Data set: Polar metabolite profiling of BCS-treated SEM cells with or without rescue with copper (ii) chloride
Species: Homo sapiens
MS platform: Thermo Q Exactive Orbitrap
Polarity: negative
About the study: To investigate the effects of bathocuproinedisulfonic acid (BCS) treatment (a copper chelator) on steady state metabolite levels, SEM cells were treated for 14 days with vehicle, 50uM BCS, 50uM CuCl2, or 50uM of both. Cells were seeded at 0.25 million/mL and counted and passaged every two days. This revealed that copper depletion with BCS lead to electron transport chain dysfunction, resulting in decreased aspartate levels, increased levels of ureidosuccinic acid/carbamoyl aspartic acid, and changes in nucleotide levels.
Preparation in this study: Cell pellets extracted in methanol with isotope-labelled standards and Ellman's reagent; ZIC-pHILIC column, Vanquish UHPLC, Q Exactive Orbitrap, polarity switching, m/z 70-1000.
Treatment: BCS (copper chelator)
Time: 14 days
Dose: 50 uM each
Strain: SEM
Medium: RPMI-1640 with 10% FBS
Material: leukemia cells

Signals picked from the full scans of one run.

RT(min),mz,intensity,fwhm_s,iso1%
7.15,201.041,9.7e5,10,-
7.15,217.035,9.4e5,12,-
7.15,291.036,7.6e5,8,-
7.15,381.970,6.7e5,8,-
7.15,377.072,5.6e5,8,-
7.15,71.014,5.4e5,10,-
7.15,189.041,5.4e5,12,-
7.15,85.029,5.3e5,10,-
7.15,114.020,5.3e5,9,-
7.15,171.030,5.0e5,13,-
7.15,271.046,4.7e5,10,-
7.15,135.045,4.5e5,10,-
7.15,137.024,4.5e5,12,-
7.15,292.011,4.5e5,8,-
7.15,359.986,4.4e5,8,-
7.15,227.202,4.3e5,122,-
7.15,215.056,4.0e5,12,-
7.15,629.018,3.9e5,9,28
7.15,207.051,3.7e5,18,-
7.15,174.041,3.7e5,9,-
7.15,167.035,3.6e5,9,-
7.15,229.083,3.5e5,9,-
7.15,243.062,3.1e5,7,-
7.15,347.043,3.0e5,7,-
7.15,273.025,2.9e5,6,-
7.15,109.029,2.9e5,9,-
7.15,333.083,2.7e5,12,-
7.15,501.088,2.7e5,6,-
7.15,437.034,2.7e5,8,-
7.15,262.065,2.7e5,9,-
7.15,387.057,2.4e5,10,-
7.15,548.967,2.2e5,7,-
7.15,248.021,2.2e5,8,-
7.15,373.022,2.2e5,4,-
7.15,165.067,2.1e5,7,-
7.15,405.068,2.1e5,19,-
7.15,343.011,1.9e5,5,-
7.15,250.145,1.8e5,4,-
7.15,237.005,1.8e5,3,-
7.15,353.052,1.7e5,6,-
7.15,255.015,1.7e5,6,-
7.15,267.051,1.4e5,9,-
7.15,379.089,1.4e5,7,-
7.15,315.036,1.3e5,18,-
7.15,471.077,1.3e5,4,-
7.15,435.079,1.1e5,4,-
7.15,435.999,1.1e5,7,-
7.15,290.058,1.1e5,4,-
7.17,259.046,1.7e6,20,16
7.17,275.041,1.4e6,9,-
7.17,231.051,1.2e6,14,-
7.17,287.041,8.0e5,19,-
7.17,595.974,3.1e5,6,-
7.17,433.063,2.6e5,9,-
7.17,331.012,2.0e5,4,-
7.17,627.021,1.4e5,7,-
7.17,576.081,1.0e5,10,-
7.18,121.029,1.7e6,73,-
7.18,323.062,1.5e6,9,12
7.18,152.996,1.5e6,9,-
7.18,245.030,6.0e5,10,-
7.18,389.073,5.4e5,9,20
7.18,403.052,5.1e5,7,21
7.18,257.030,4.6e5,14,-
7.18,175.025,4.6e5,16,-
7.18,125.024,3.6e5,13,-
7.18,309.083,3.6e5,6,-
7.18,177.041,3.4e5,29,-
7.18,311.041,3.3e5,13,-
7.18,283.046,3.0e5,9,-
7.18,123.045,3.0e5,12,-
7.18,373.078,2.6e5,8,-
7.18,341.052,2.2e5,9,-
7.18,109.066,2.1e5,6,-
7.18,441.049,2.0e5,6,-
7.18,253.035,1.9e5,12,-
7.18,586.993,1.9e5,9,-
7.18,401.073,1.8e5,9,-
7.18,389.819,1.8e5,6,-
7.18,285.062,1.7e5,8,-
7.18,185.046,1.6e5,12,-
7.18,327.037,1.4e5,3,-
7.18,440.029,1.2e5,3,-
7.18,650.998,1.0e5,6,-
7.18,279.009,1.0e5,4,-
7.18,385.078,1.0e5,7,-
7.20,505.060,4.0e5,6,28
7.20,316.740,3.6e5,7,-
7.20,556.982,2.7e5,6,52
7.20,361.022,1.9e5,6,-
7.20,126.905,1.9e6,10,-
7.20,296.476,1.0e6,9,23
7.20,327.960,6.3e5,8,15
7.20,263.997,4.7e5,9,-
7.20,151.026,3.3e5,6,-
7.20,319.067,3.3e5,12,-
7.20,361.078,2.5e5,9,-
7.20,275.980,2.5e5,21,-
7.20,127.040,2.4e5,22,-
7.20,285.025,2.4e5,18,-
7.20,239.020,2.2e5,8,-
7.20,637.010,2.0e5,10,-
7.20,343.067,1.9e5,14,-
7.20,472.020,1.8e5,6,-
7.20,269.031,1.7e5,13,-
7.20,452.123,1.4e5,6,-
7.20,372.066,1.3e5,4,-
7.20,225.041,1.3e5,6,-
7.20,321.985,1.1e5,24,-
7.20,256.046,1.1e5,7,-
7.22,387.821,3.6e5,10,-
7.22,658.992,1.9e5,6,-
7.22,428.934,1.1e5,37,-
7.22,354.011,1.1e5,10,-
7.22,394.897,1.0e5,19,-
7.23,367.007,1.3e6,22,21
7.23,259.977,7.2e5,33,-
7.23,187.025,5.3e5,15,-
7.23,215.020,5.3e5,12,-
7.23,394.992,3.8e5,52,-
7.23,113.024,2.9e5,19,-
7.23,577.060,2.9e5,9,31
7.23,143.035,2.7e5,13,-
7.23,157.051,2.5e5,15,-
7.23,170.008,2.2e5,53,-
7.23,281.248,2.1e5,47,-
7.23,303.045,1.8e5,42,-
7.23,357.046,1.5e5,13,-
7.23,177.092,1.4e5,28,-
7.25,252.486,1.6e5,10,-
7.25,458.979,1.2e5,10,-
7.25,187.098,6.1e5,21,-
7.25,274.481,5.4e5,9,41
7.25,792.941,3.0e5,28,-
7.25,243.023,2.3e5,10,-
7.25,166.015,2.1e5,52,-
7.25,163.062,2.0e5,43,-
7.25,372.972,1.6e5,8,-
7.25,619.098,1.1e5,7,-
7.25,232.974,1.1e5,19,-
7.27,298.003,1.1e6,15,-
7.27,391.089,3.0e5,15,-
7.27,518.016,1.1e5,7,-
7.28,143.108,1.4e6,130,-
7.28,303.036,1.3e6,27,15
7.28,183.000,5.6e5,28,-
7.28,139.999,3.7e5,9,-
7.28,458.903,3.2e5,31,-
7.28,237.487,1.8e5,12,-
7.28,191.056,1.6e5,6,-
7.28,240.051,1.6e5,10,-
7.28,273.977,1.6e5,24,-
7.28,258.062,1.4e5,7,-
7.28,427.940,1.3e5,46,-
7.28,339.009,1.2e5,12,-
7.28,185.118,1.1e5,7,-
7.28,417.572,1.0e5,6,-
7.30,120.070,1.9e6,13,-
7.30,790.943,1.3e6,34,-
7.30,164.989,6.1e5,24,-
7.30,337.022,4.9e5,58,-
7.30,195.030,3.4e5,13,-
7.30,812.924,2.4e5,30,54
7.30,122.025,2.0e5,53,-
7.30,171.041,1.8e5,19,-
7.30,213.186,1.7e5,53,-
7.30,701.028,1.6e5,7,-
7.30,261.149,1.6e5,47,-
7.30,455.968,1.2e5,9,-
7.32,460.901,2.0e5,25,-
7.32,286.920,1.9e5,24,-
7.32,299.006,1.5e5,13,-
7.32,127.004,1.2e6,6,-
7.32,245.039,8.7e5,12,13
7.32,124.018,2.7e5,46,-
7.32,295.046,2.3e5,12,-
7.32,355.001,1.9e5,11,-
7.32,169.098,1.5e5,7,-
7.32,189.021,1.5e5,12,-
7.32,193.008,1.4e5,13,-
7.32,261.042,1.3e5,9,-
7.32,465.106,1.1e5,7,-
7.34,419.064,2.8e5,7,30
7.34,375.075,1.6e5,12,-
7.34,321.064,1.3e5,18,-
7.34,369.047,1.2e5,27,-
7.34,671.043,1.0e5,36,-
7.35,151.061,1.4e6,13,-
7.35,124.023,5.2e5,56,-
7.35,625.952,5.2e5,41,36
7.35,115.059,4.2e5,13,-
7.35,264.077,2.8e5,10,-
7.35,96.977,2.7e5,53,-
7.35,393.982,1.3e5,24,-
7.35,343.967,1.1e5,33,-
7.35,99.045,1.1e5,7,-
7.37,265.074,1.2e6,9,11
7.37,277.037,4.4e5,12,-
7.37,236.105,1.3e5,30,-
7.37,87.045,4.9e5,59,-
